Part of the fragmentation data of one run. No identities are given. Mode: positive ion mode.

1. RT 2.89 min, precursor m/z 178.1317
# top [above 70% of base peak]
119.0492
# high [30-70%]
130.9996,114.9726,128.9513
# mid [10-30%]
117.0192,92.0569,117.9532,95.9712,135.9457,140.9582

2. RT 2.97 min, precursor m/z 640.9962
# top [above 70% of base peak]
641.0043
# high [30-70%]
393.9880,602.0172,602.0464,133.9715,598.4344,580.1611,593.4198,562.0027,339.2195,557.7187
# mid [10-30%]
290.9247,438.7526,519.0053,183.1367,331.0047,574.8178,575.0526

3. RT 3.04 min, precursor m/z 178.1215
# top [above 70% of base peak]
178.1240
# high [30-70%]
119.0488
# mid [10-30%]
167.0258,84.9597
# low [below 10%]
84.0775,155.9831,135.9411,114.9699,101.1170

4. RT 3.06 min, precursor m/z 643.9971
# top [above 70% of base peak]
644.0059
# mid [10-30%]
641.0077,641.4926,602.0064,510.4432,624.6002,529.0764,298.9774,391.0474
# low [below 10%]
419.1396,622.0254,176.9556,640.8762,204.9657,375.9674,622.7397,163.0122,433.2071

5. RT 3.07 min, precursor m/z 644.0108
# top [above 70% of base peak]
644.0111
# high [30-70%]
640.9995
# mid [10-30%]
603.0104,602.0233
# low [below 10%]
266.9288,242.9070,534.9639,560.8728,583.9369,414.1538,486.3565,285.9560,487.5286,615.0329,637.9747,247.9364,330.9517,353.9658

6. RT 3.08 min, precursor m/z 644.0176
# top [above 70% of base peak]
644.0140
# mid [10-30%]
641.0085,540.0200,641.4944,247.9309,530.4607,206.9725
# low [below 10%]
270.7865,450.4843,536.2206,581.8535,368.8227,582.0036,227.9231,434.7323,522.9006,212.9755,532.8638

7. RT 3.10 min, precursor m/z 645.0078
# top [above 70% of base peak]
519.0231,413.9056,490.9557,530.8392,244.9235,320.2231
# high [30-70%]
431.8582,382.1799,303.9861,483.2215,529.8168,564.8515,567.0216,461.0056,256.0738,645.0065,342.8935,269.9414

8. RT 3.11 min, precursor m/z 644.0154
# top [above 70% of base peak]
644.0085
# high [30-70%]
641.0064
# mid [10-30%]
602.0296,641.5364,502.1362,486.9498,284.9961,268.9171,540.0029,604.4578,298.9108,214.0010
# low [below 10%]
287.8817,641.3494,349.8392,544.0029,551.8691,184.1016

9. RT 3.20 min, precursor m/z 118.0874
# top [above 70% of base peak]
118.0865
# low [below 10%]
76.9291,84.0168,74.9546

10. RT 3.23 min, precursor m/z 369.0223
# top [above 70% of base peak]
348.7144,349.0025,339.9976
# high [30-70%]
352.9540,120.9761,342.0451,262.9368,268.9369,163.0318,243.9855,307.9572,252.9306,295.1903,317.9053,353.2177,321.1245,323.1323,248.0653

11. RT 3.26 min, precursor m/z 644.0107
# top [above 70% of base peak]
644.0129
# mid [10-30%]
641.0071,602.0254,436.0071,366.8151
# low [below 10%]
597.4665,362.8530,377.9336,459.3745,247.0868,251.9755,622.2106,641.5363,401.2449,449.0490,512.8670,312.1271,374.9570

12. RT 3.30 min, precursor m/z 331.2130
# top [above 70% of base peak]
331.2094
# mid [10-30%]
329.1924
# low [below 10%]
152.9945,133.1078,195.1709,230.8884,241.1001,174.9953,275.9491,214.0567,228.0517,129.0184,283.0420,228.9495,268.9383,274.0705,308.2259,327.1173

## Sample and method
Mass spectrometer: maXis
Study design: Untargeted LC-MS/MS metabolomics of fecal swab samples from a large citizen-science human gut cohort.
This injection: run type: blank
Dataset: AmericanGut3K dataset
Tags: Fecal
Repository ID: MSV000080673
